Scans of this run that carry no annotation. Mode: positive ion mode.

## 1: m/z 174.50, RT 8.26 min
{73.063 / 30 | 84.958 / 38 | 115.050 / 23 | 135.043 / 37 | 149.023 / 71 | 157.091 / 23 | 158.096 / 21 | 161.096 / 22 | 162.114 / 100 | 163.038 / 34}

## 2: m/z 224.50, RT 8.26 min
{91.053 / 21 | 146.060 / 18 | 149.023 / 51 | 158.025 / 20 | 159.062 / 29 | 165.052 / 18 | 205.160 / 100 | 206.165 / 23 | 220.182 / 43 | 222.113 / 25}

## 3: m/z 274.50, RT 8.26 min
{89.060 / 5 | 120.081 / 5 | 133.088 / 6 | 149.024 / 100 | 150.027 / 12 | 205.090 / 9 | 223.973 / 6 | 225.971 / 6 | 265.980 / 9 | 267.982 / 12}

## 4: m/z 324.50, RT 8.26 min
{227.116 / 37 | 228.106 / 19 | 255.112 / 27 | 273.122 / 100 | 274.118 / 34 | 287.136 / 23 | 288.132 / 18 | 301.139 / 20 | 315.132 / 82 | 316.135 / 16}

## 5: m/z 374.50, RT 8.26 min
{73.047 / 49 | 89.061 / 57 | 133.088 / 67 | 149.023 / 100 | 267.004 / 80 | 296.095 / 44 | 355.073 / 68 | 356.075 / 39 | 363.156 / 50 | 371.100 / 52}

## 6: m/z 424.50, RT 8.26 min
{89.059 / 50 | 133.085 / 68 | 177.112 / 36 | 391.224 / 36 | 405.759 / 54 | 406.261 / 48 | 409.189 / 41 | 413.249 / 43 | 415.258 / 100 | 416.256 / 43}

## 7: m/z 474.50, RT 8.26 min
{133.088 / 40 | 221.087 / 38 | 341.021 / 100 | 342.022 / 38 | 429.087 / 48 | 445.126 / 63 | 452.292 / 44 | 453.212 / 45 | 459.286 / 84 | 461.297 / 73}

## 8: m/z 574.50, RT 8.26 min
{89.060 / 17 | 133.087 / 44 | 177.113 / 29 | 547.336 / 100 | 548.339 / 46 | 564.362 / 84 | 565.366 / 58 | 566.368 / 24 | 569.318 / 64 | 570.322 / 21}

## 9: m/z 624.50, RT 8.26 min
{133.086 / 15 | 587.326 / 99 | 588.333 / 41 | 589.329 / 13 | 604.353 / 100 | 605.359 / 57 | 606.360 / 22 | 609.311 / 53 | 610.318 / 20 | 620.889 / 13}

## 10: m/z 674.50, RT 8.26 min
{642.392 / 16 | 650.398 / 22 | 651.303 / 14 | 653.348 / 24 | 655.416 / 19 | 656.068 / 14 | 656.409 / 17 | 667.414 / 14 | 669.313 / 100 | 670.320 / 38}

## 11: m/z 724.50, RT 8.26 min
{645.338 / 39 | 697.430 / 43 | 697.933 / 30 | 705.428 / 47 | 705.931 / 30 | 706.419 / 30 | 713.341 / 100 | 714.340 / 48 | 721.423 / 56 | 722.434 / 40}

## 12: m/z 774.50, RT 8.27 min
{752.314 / 37 | 752.967 / 100 | 753.470 / 94 | 753.963 / 52 | 754.460 / 39 | 759.436 / 36 | 760.969 / 74 | 761.468 / 75 | 761.966 / 41 | 766.470 / 38}

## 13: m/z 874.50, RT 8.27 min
{863.017 / 43 | 863.474 / 81 | 864.032 / 77 | 864.534 / 100 | 865.041 / 59 | 865.537 / 43 | 871.529 / 37 | 872.038 / 67 | 872.529 / 90 | 874.500 / 29}

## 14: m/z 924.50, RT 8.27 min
{902.007 / 45 | 902.500 / 73 | 903.006 / 65 | 903.516 / 46 | 915.530 / 39 | 919.563 / 100 | 920.070 / 75 | 920.562 / 91 | 921.094 / 37 | 921.536 / 49}

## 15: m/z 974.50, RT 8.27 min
{951.055 / 39 | 953.555 / 30 | 957.547 / 54 | 958.040 / 36 | 958.546 / 60 | 959.043 / 39 | 959.559 / 100 | 960.560 / 65 | 967.527 / 26 | 972.553 / 33}

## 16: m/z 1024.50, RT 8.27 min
{984.104 / 85 | 1001.596 / 80 | 1005.088 / 100 | 1005.555 / 72 | 1006.095 / 87 | 1013.573 / 89 | 1014.086 / 78 | 1014.569 / 83 | 1018.620 / 72 | 1021.561 / 79}

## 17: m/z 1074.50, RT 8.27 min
{1054.625 / 34 | 1055.631 / 33 | 1056.586 / 50 | 1058.394 / 100 | 1059.413 / 56 | 1060.410 / 21 | 1069.590 / 20 | 1070.616 / 55 | 1071.620 / 30 | 1072.621 / 23}

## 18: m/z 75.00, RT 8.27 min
{53.001 / 8 | 54.000 / 4 | 58.063 / 6 | 59.049 / 100 | 60.043 / 11 | 60.078 / 10 | 61.038 / 14 | 69.042 / 15 | 70.063 / 4 | 73.041 / 7}

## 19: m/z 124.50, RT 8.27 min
{58.064 / 98 | 59.050 / 18 | 59.071 / 23 | 65.037 / 18 | 73.064 / 12 | 77.038 / 12 | 91.054 / 17 | 117.070 / 16 | 118.086 / 100 | 119.087 / 12}

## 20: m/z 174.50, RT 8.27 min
{84.960 / 32 | 86.098 / 31 | 115.055 / 33 | 135.045 / 80 | 143.120 / 35 | 147.080 / 29 | 149.024 / 79 | 157.089 / 40 | 162.114 / 100 | 171.095 / 31}

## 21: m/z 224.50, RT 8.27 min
{111.117 / 20 | 129.071 / 24 | 145.101 / 25 | 149.024 / 67 | 159.067 / 39 | 165.056 / 26 | 205.159 / 100 | 214.092 / 22 | 220.185 / 54 | 222.116 / 22}

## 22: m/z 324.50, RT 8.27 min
{89.059 / 18 | 133.086 / 18 | 227.116 / 24 | 255.110 / 24 | 273.122 / 85 | 274.117 / 26 | 287.138 / 34 | 301.138 / 27 | 315.132 / 100 | 316.143 / 16}

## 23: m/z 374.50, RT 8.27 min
{89.059 / 31 | 133.085 / 53 | 149.022 / 67 | 266.999 / 61 | 338.195 / 35 | 355.068 / 100 | 355.227 / 26 | 356.066 / 30 | 357.068 / 28 | 371.102 / 53}

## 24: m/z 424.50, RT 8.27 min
{89.058 / 47 | 133.084 / 73 | 177.112 / 46 | 391.227 / 60 | 399.254 / 58 | 405.762 / 100 | 409.184 / 55 | 413.244 / 49 | 415.257 / 75 | 417.256 / 45}

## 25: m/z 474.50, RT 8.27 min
{341.019 / 86 | 429.090 / 68 | 445.119 / 100 | 446.124 / 46 | 453.215 / 37 | 455.251 / 33 | 459.287 / 74 | 460.284 / 38 | 461.295 / 87 | 461.800 / 38}

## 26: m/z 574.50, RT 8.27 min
{133.087 / 43 | 177.113 / 29 | 543.307 / 17 | 547.334 / 100 | 548.340 / 48 | 564.360 / 88 | 565.364 / 64 | 566.366 / 30 | 569.319 / 80 | 570.322 / 23}

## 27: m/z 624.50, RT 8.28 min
{133.086 / 14 | 587.330 / 96 | 588.333 / 38 | 589.333 / 11 | 604.356 / 100 | 605.362 / 56 | 606.360 / 20 | 609.313 / 51 | 610.318 / 17 | 620.888 / 12}

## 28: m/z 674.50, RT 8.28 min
{641.898 / 9 | 650.397 / 17 | 651.391 / 11 | 653.343 / 19 | 655.404 / 13 | 656.403 / 11 | 669.312 / 100 | 670.318 / 32 | 671.322 / 20 | 672.330 / 9}

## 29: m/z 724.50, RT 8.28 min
{645.325 / 27 | 697.436 / 30 | 697.927 / 28 | 705.427 / 43 | 705.934 / 28 | 713.340 / 100 | 714.345 / 45 | 715.340 / 38 | 721.432 / 58 | 722.425 / 32}

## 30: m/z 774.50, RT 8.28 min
{645.333 / 39 | 751.434 / 35 | 752.965 / 77 | 753.469 / 100 | 753.968 / 57 | 754.464 / 43 | 760.961 / 60 | 761.463 / 67 | 761.966 / 44 | 772.452 / 43}

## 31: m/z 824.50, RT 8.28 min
{808.502 / 100 | 808.839 / 67 | 809.001 / 66 | 809.342 / 52 | 809.504 / 51 | 810.506 / 82 | 816.498 / 74 | 816.998 / 66 | 817.498 / 49 | 819.409 / 37}

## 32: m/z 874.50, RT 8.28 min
{854.982 / 32 | 855.465 / 38 | 862.514 / 31 | 863.437 / 37 | 863.519 / 29 | 864.034 / 80 | 864.537 / 88 | 865.039 / 67 | 872.030 / 80 | 872.536 / 100}

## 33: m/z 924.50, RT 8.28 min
{902.008 / 43 | 902.509 / 76 | 903.008 / 65 | 903.519 / 54 | 907.542 / 36 | 911.515 / 38 | 919.560 / 100 | 920.069 / 91 | 920.565 / 76 | 921.584 / 38}

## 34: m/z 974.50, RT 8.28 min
{951.059 / 42 | 957.538 / 64 | 958.043 / 46 | 958.534 / 39 | 959.045 / 42 | 959.558 / 100 | 960.552 / 81 | 961.567 / 39 | 966.029 / 34 | 966.561 / 35}

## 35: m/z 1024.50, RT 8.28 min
{1005.586 / 99 | 1006.087 / 83 | 1006.600 / 92 | 1007.088 / 75 | 1013.074 / 96 | 1013.563 / 100 | 1014.578 / 87 | 1015.580 / 74 | 1022.090 / 100 | 1022.567 / 74}

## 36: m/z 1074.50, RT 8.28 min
{1054.628 / 18 | 1055.647 / 7 | 1056.601 / 9 | 1058.408 / 100 | 1059.413 / 63 | 1060.410 / 17 | 1061.373 / 5 | 1070.606 / 16 | 1071.617 / 13 | 1072.608 / 6}

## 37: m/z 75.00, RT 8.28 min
{53.001 / 14 | 55.053 / 7 | 56.051 / 5 | 59.048 / 100 | 60.045 / 13 | 60.081 / 9 | 61.030 / 15 | 69.042 / 14 | 71.046 / 5 | 72.081 / 6}

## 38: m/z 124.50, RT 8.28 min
{58.063 / 84 | 59.047 / 21 | 59.071 / 24 | 65.038 / 16 | 72.079 / 12 | 73.064 / 12 | 77.037 / 12 | 91.054 / 13 | 118.085 / 100 | 121.028 / 12}

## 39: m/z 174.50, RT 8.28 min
{84.959 / 19 | 133.066 / 19 | 135.046 / 49 | 149.025 / 31 | 158.102 / 20 | 160.102 / 20 | 162.113 / 100 | 163.040 / 23 | 170.098 / 24 | 171.113 / 19}

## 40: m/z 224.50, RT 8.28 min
{93.068 / 16 | 149.023 / 62 | 159.065 / 32 | 165.053 / 31 | 177.055 / 21 | 205.157 / 100 | 206.160 / 24 | 217.102 / 18 | 219.171 / 21 | 220.178 / 40}

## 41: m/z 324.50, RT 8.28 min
{89.057 / 15 | 133.085 / 15 | 227.116 / 33 | 245.130 / 18 | 255.111 / 28 | 273.121 / 100 | 274.113 / 43 | 287.137 / 24 | 315.134 / 81 | 316.129 / 17}

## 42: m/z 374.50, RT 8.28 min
{89.060 / 31 | 133.086 / 48 | 149.024 / 62 | 267.001 / 62 | 338.198 / 34 | 355.069 / 100 | 356.073 / 38 | 365.156 / 32 | 369.211 / 22 | 371.104 / 37}

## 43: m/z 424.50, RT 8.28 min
{89.060 / 56 | 133.086 / 98 | 391.230 / 60 | 396.762 / 44 | 399.261 / 69 | 405.764 / 98 | 406.269 / 75 | 407.166 / 50 | 409.191 / 56 | 415.254 / 100}

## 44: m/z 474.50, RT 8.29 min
{341.016 / 89 | 342.024 / 33 | 429.083 / 62 | 445.119 / 100 | 446.125 / 33 | 447.113 / 33 | 455.252 / 41 | 459.281 / 57 | 460.282 / 41 | 461.293 / 79}

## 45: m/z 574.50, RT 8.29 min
{133.086 / 40 | 177.112 / 27 | 543.305 / 16 | 547.335 / 100 | 548.339 / 50 | 564.361 / 93 | 565.365 / 65 | 566.366 / 24 | 569.316 / 73 | 570.322 / 26}

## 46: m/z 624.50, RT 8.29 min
{133.086 / 18 | 587.331 / 100 | 588.334 / 36 | 589.340 / 11 | 604.357 / 94 | 605.360 / 50 | 606.361 / 18 | 609.313 / 49 | 610.319 / 18 | 620.893 / 11}

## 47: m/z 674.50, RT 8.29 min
{650.398 / 11 | 651.395 / 7 | 653.336 / 19 | 654.338 / 8 | 655.409 / 6 | 656.404 / 5 | 664.390 / 4 | 669.312 / 100 | 670.317 / 35 | 671.314 / 15}

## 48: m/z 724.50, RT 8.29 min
{645.333 / 34 | 697.430 / 36 | 697.932 / 33 | 705.428 / 39 | 705.925 / 31 | 713.336 / 100 | 714.343 / 54 | 715.332 / 41 | 716.401 / 31 | 721.422 / 58}

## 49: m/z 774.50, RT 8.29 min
{752.452 / 42 | 752.964 / 100 | 753.458 / 78 | 753.963 / 51 | 754.453 / 38 | 758.408 / 37 | 760.964 / 61 | 761.462 / 62 | 761.956 / 32 | 772.445 / 34}

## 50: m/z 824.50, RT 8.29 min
{808.497 / 100 | 808.841 / 60 | 809.006 / 94 | 809.340 / 52 | 809.498 / 58 | 810.504 / 83 | 811.516 / 43 | 816.498 / 92 | 817.000 / 74 | 817.494 / 54}

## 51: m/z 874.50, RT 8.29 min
{850.500 / 26 | 854.489 / 27 | 863.424 / 34 | 863.515 / 32 | 864.033 / 82 | 864.530 / 100 | 865.034 / 54 | 865.527 / 37 | 872.030 / 72 | 872.531 / 73}

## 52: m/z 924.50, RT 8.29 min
{901.996 / 52 | 902.510 / 56 | 902.999 / 54 | 905.542 / 36 | 906.546 / 37 | 911.524 / 39 | 919.565 / 100 | 920.070 / 89 | 920.571 / 68 | 921.573 / 68}

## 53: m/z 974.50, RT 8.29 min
{951.045 / 33 | 951.543 / 35 | 957.542 / 37 | 958.028 / 47 | 958.538 / 55 | 959.042 / 43 | 959.546 / 100 | 960.549 / 51 | 961.555 / 37 | 965.537 / 39}

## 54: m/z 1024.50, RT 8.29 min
{975.595 / 48 | 983.600 / 54 | 1002.577 / 52 | 1005.086 / 58 | 1005.568 / 65 | 1006.077 / 52 | 1006.594 / 59 | 1013.062 / 52 | 1014.080 / 100 | 1014.575 / 54}

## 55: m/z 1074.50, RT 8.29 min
{1054.632 / 10 | 1055.638 / 4 | 1056.592 / 7 | 1057.602 / 5 | 1058.404 / 100 | 1059.413 / 53 | 1060.423 / 19 | 1061.427 / 5 | 1070.611 / 12 | 1071.612 / 9}

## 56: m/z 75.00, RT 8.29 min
{53.002 / 11 | 55.053 / 7 | 56.047 / 7 | 58.039 / 8 | 59.051 / 100 | 60.045 / 7 | 61.036 / 14 | 65.037 / 7 | 69.043 / 20 | 70.064 / 7}

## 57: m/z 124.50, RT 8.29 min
{58.065 / 60 | 59.049 / 13 | 59.073 / 22 | 65.039 / 12 | 70.065 / 10 | 72.081 / 11 | 73.065 / 11 | 103.057 / 10 | 118.087 / 100 | 119.088 / 10}

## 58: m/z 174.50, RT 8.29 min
{105.072 / 27 | 115.057 / 32 | 132.095 / 35 | 135.047 / 71 | 135.103 / 25 | 149.024 / 33 | 162.113 / 100 | 163.040 / 30 | 163.123 / 27 | 172.114 / 24}

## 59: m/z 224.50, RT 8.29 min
{105.001 / 20 | 149.022 / 84 | 159.068 / 26 | 161.061 / 29 | 165.053 / 36 | 177.053 / 19 | 201.157 / 25 | 205.158 / 100 | 219.176 / 18 | 220.181 / 18}

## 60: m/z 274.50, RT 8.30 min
{117.058 / 5 | 143.070 / 5 | 149.023 / 100 | 150.026 / 13 | 201.047 / 4 | 205.085 / 8 | 223.971 / 6 | 225.971 / 4 | 265.979 / 10 | 267.976 / 7}

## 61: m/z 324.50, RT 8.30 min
{89.058 / 24 | 133.086 / 27 | 227.118 / 33 | 255.115 / 21 | 273.124 / 79 | 274.112 / 31 | 287.137 / 24 | 301.145 / 16 | 315.133 / 100 | 316.182 / 29}

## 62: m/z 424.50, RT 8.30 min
{89.059 / 63 | 133.086 / 60 | 341.020 / 48 | 396.759 / 51 | 399.266 / 59 | 405.762 / 100 | 406.266 / 85 | 409.191 / 46 | 413.241 / 87 | 415.255 / 87}

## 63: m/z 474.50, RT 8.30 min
{147.065 / 34 | 341.016 / 100 | 376.189 / 33 | 429.085 / 68 | 445.120 / 95 | 455.244 / 50 | 459.281 / 73 | 460.287 / 53 | 461.296 / 74 | 461.794 / 36}

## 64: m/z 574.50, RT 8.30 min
{133.086 / 37 | 177.112 / 24 | 547.333 / 100 | 548.338 / 45 | 560.330 / 16 | 564.359 / 98 | 565.362 / 65 | 566.366 / 28 | 569.317 / 63 | 570.321 / 19}

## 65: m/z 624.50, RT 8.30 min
{133.087 / 23 | 155.071 / 10 | 177.113 / 12 | 587.330 / 91 | 588.334 / 32 | 604.356 / 100 | 605.362 / 48 | 606.364 / 17 | 609.313 / 38 | 610.318 / 15}

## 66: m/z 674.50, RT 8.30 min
{650.394 / 7 | 651.397 / 4 | 653.339 / 22 | 654.342 / 9 | 655.404 / 3 | 668.392 / 2 | 669.311 / 100 | 670.315 / 36 | 671.314 / 19 | 672.310 / 6}

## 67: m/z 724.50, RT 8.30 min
{645.332 / 26 | 697.430 / 33 | 705.425 / 36 | 705.929 / 25 | 713.341 / 100 | 714.346 / 24 | 715.345 / 19 | 716.394 / 21 | 721.418 / 49 | 722.415 / 31}

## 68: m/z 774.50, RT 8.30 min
{752.455 / 45 | 752.964 / 99 | 753.466 / 100 | 753.966 / 47 | 754.453 / 48 | 760.961 / 78 | 761.466 / 89 | 761.960 / 49 | 766.479 / 43 | 772.445 / 45}

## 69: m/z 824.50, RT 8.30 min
{808.505 / 99 | 808.829 / 74 | 809.001 / 99 | 809.335 / 65 | 809.490 / 54 | 810.502 / 85 | 816.491 / 100 | 816.998 / 75 | 817.492 / 63 | 819.403 / 56}

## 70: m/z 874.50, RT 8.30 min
{850.514 / 36 | 862.493 / 33 | 863.026 / 33 | 863.431 / 61 | 864.029 / 100 | 864.532 / 99 | 865.030 / 66 | 865.528 / 34 | 872.030 / 98 | 872.532 / 93}

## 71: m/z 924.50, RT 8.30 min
{901.993 / 42 | 902.500 / 69 | 903.005 / 61 | 903.511 / 48 | 918.532 / 44 | 919.562 / 80 | 920.057 / 100 | 920.569 / 45 | 921.568 / 61 | 922.579 / 45}

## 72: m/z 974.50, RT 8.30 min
{950.545 / 35 | 957.542 / 64 | 958.046 / 52 | 958.546 / 49 | 959.041 / 47 | 959.549 / 100 | 960.553 / 64 | 961.538 / 55 | 965.539 / 31 | 972.560 / 32}

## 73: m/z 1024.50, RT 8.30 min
{975.607 / 58 | 983.601 / 51 | 1005.087 / 64 | 1005.582 / 89 | 1006.076 / 56 | 1013.573 / 100 | 1014.070 / 88 | 1014.586 / 49 | 1015.076 / 46 | 1021.064 / 52}

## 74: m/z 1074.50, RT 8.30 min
{806.294 / 5 | 1054.623 / 7 | 1055.646 / 6 | 1056.611 / 6 | 1058.411 / 100 | 1059.415 / 53 | 1060.409 / 24 | 1061.409 / 6 | 1070.624 / 10 | 1071.626 / 6}

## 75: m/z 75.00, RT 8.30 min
{53.003 / 10 | 55.058 / 4 | 59.052 / 100 | 60.048 / 2 | 60.082 / 5 | 61.028 / 2 | 61.041 / 13 | 69.047 / 13 | 70.043 / 3 | 72.046 / 3}

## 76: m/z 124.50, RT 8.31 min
{58.065 / 64 | 59.050 / 17 | 59.073 / 22 | 65.039 / 11 | 70.065 / 9 | 72.082 / 11 | 73.066 / 18 | 81.070 / 12 | 118.087 / 100 | 121.031 / 14}

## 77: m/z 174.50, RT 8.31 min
{107.052 / 21 | 130.080 / 27 | 135.044 / 42 | 141.068 / 20 | 149.024 / 54 | 155.103 / 26 | 157.088 / 20 | 160.096 / 21 | 162.112 / 100 | 170.097 / 22}

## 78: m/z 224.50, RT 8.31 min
{104.999 / 67 | 145.100 / 40 | 149.021 / 80 | 158.026 / 27 | 161.062 / 87 | 165.053 / 46 | 177.058 / 26 | 204.102 / 29 | 205.156 / 100 | 220.176 / 37}

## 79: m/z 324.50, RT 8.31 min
{89.060 / 38 | 133.088 / 46 | 177.113 / 18 | 227.121 / 24 | 255.117 / 25 | 273.127 / 100 | 274.115 / 38 | 301.141 / 21 | 315.136 / 90 | 316.184 / 77}

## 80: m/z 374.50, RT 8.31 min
{89.060 / 26 | 133.089 / 26 | 149.025 / 54 | 267.001 / 73 | 281.052 / 24 | 355.073 / 100 | 356.071 / 34 | 357.071 / 25 | 371.104 / 41 | 371.228 / 31}

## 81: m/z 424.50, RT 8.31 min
{89.059 / 52 | 133.084 / 90 | 396.753 / 52 | 399.252 / 60 | 405.757 / 100 | 406.260 / 53 | 409.188 / 56 | 413.243 / 62 | 415.258 / 73 | 416.260 / 51}

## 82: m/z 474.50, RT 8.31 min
{133.086 / 39 | 341.016 / 100 | 342.023 / 36 | 429.090 / 52 | 445.113 / 73 | 446.121 / 45 | 453.213 / 39 | 459.277 / 58 | 461.290 / 63 | 461.794 / 42}

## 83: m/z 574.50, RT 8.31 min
{89.060 / 15 | 133.087 / 39 | 177.114 / 24 | 547.335 / 99 | 548.341 / 42 | 564.361 / 100 | 565.365 / 64 | 566.366 / 25 | 569.317 / 65 | 570.323 / 22}

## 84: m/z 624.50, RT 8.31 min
{89.060 / 15 | 133.087 / 33 | 155.072 / 16 | 177.113 / 16 | 587.331 / 88 | 588.335 / 34 | 604.356 / 100 | 605.363 / 51 | 606.364 / 20 | 609.315 / 41}

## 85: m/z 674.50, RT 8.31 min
{650.397 / 6 | 651.396 / 3 | 653.339 / 20 | 654.345 / 7 | 655.368 / 4 | 655.734 / 2 | 669.313 / 100 | 670.320 / 33 | 671.317 / 17 | 672.321 / 4}

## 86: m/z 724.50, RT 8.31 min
{645.331 / 38 | 697.427 / 43 | 705.420 / 49 | 705.926 / 28 | 708.415 / 29 | 713.334 / 100 | 714.357 / 63 | 716.413 / 31 | 721.426 / 57 | 722.423 / 39}

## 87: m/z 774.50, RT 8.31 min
{752.964 / 93 | 753.467 / 100 | 753.958 / 68 | 758.407 / 39 | 759.843 / 38 | 760.960 / 67 | 761.464 / 77 | 767.466 / 40 | 771.948 / 41 | 772.445 / 48}

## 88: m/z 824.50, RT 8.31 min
{808.501 / 100 | 808.838 / 45 | 809.004 / 72 | 809.336 / 45 | 809.508 / 55 | 809.997 / 37 | 810.511 / 78 | 816.499 / 73 | 817.002 / 70 | 817.498 / 67}

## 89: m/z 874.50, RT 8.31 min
{855.484 / 28 | 862.499 / 36 | 863.446 / 73 | 864.034 / 81 | 864.529 / 100 | 865.033 / 41 | 865.532 / 33 | 872.023 / 72 | 872.538 / 72 | 874.504 / 27}

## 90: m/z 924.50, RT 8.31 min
{902.002 / 42 | 903.010 / 38 | 904.545 / 36 | 905.528 / 48 | 908.496 / 39 | 919.565 / 100 | 920.071 / 72 | 920.558 / 47 | 921.561 / 62 | 922.561 / 37}

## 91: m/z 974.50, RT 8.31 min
{950.537 / 30 | 951.060 / 34 | 951.566 / 29 | 953.561 / 32 | 957.541 / 49 | 958.031 / 35 | 958.553 / 38 | 959.052 / 32 | 959.536 / 100 | 960.555 / 41}

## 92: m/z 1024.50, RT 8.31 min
{975.089 / 81 | 983.596 / 79 | 984.104 / 80 | 1001.563 / 81 | 1005.575 / 80 | 1013.069 / 100 | 1013.563 / 92 | 1014.080 / 83 | 1014.567 / 80 | 1015.594 / 87}

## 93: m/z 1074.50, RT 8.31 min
{806.290 / 5 | 1054.621 / 8 | 1055.614 / 7 | 1056.610 / 6 | 1058.409 / 100 | 1059.412 / 59 | 1060.422 / 20 | 1061.423 / 5 | 1070.624 / 9 | 1071.615 / 7}

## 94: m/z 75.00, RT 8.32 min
{53.001 / 10 | 53.039 / 4 | 55.050 / 6 | 58.032 / 4 | 59.051 / 100 | 60.048 / 9 | 61.034 / 13 | 68.049 / 4 | 69.047 / 14 | 73.066 / 4}

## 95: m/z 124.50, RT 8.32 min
{58.064 / 100 | 59.047 / 25 | 59.072 / 23 | 65.037 / 26 | 70.064 / 14 | 77.038 / 15 | 91.052 / 15 | 107.074 / 14 | 114.065 / 13 | 118.086 / 75}

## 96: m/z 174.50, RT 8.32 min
{70.064 / 19 | 103.039 / 22 | 135.043 / 38 | 149.023 / 64 | 152.141 / 19 | 160.096 / 22 | 161.091 / 23 | 162.111 / 100 | 163.040 / 26 | 170.099 / 21}

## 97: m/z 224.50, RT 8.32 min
{93.069 / 23 | 105.000 / 97 | 129.068 / 20 | 145.099 / 18 | 149.022 / 56 | 159.065 / 22 | 161.061 / 100 | 165.056 / 25 | 205.157 / 59 | 220.181 / 22}

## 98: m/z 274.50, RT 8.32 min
{105.002 / 11 | 149.024 / 100 | 150.027 / 13 | 161.064 / 8 | 205.088 / 6 | 223.973 / 5 | 250.113 / 4 | 265.986 / 6 | 267.982 / 9 | 272.097 / 9}

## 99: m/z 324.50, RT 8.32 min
{89.060 / 56 | 133.086 / 49 | 155.073 / 20 | 227.119 / 31 | 261.136 / 19 | 273.126 / 60 | 274.117 / 29 | 315.137 / 61 | 316.183 / 100 | 316.686 / 31}

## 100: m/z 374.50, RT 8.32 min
{89.059 / 35 | 133.084 / 39 | 149.021 / 88 | 201.122 / 41 | 266.998 / 39 | 310.050 / 31 | 352.167 / 37 | 355.068 / 100 | 369.215 / 33 | 371.106 / 60}

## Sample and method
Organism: Homo sapiens
Mass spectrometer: TripleTOF 5600+
Study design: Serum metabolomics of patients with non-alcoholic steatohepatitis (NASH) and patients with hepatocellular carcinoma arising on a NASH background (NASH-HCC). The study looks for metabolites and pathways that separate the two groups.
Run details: method: SWATH positive mode; material: serum; clinical group: NASH with hepatocellular carcinoma
Project: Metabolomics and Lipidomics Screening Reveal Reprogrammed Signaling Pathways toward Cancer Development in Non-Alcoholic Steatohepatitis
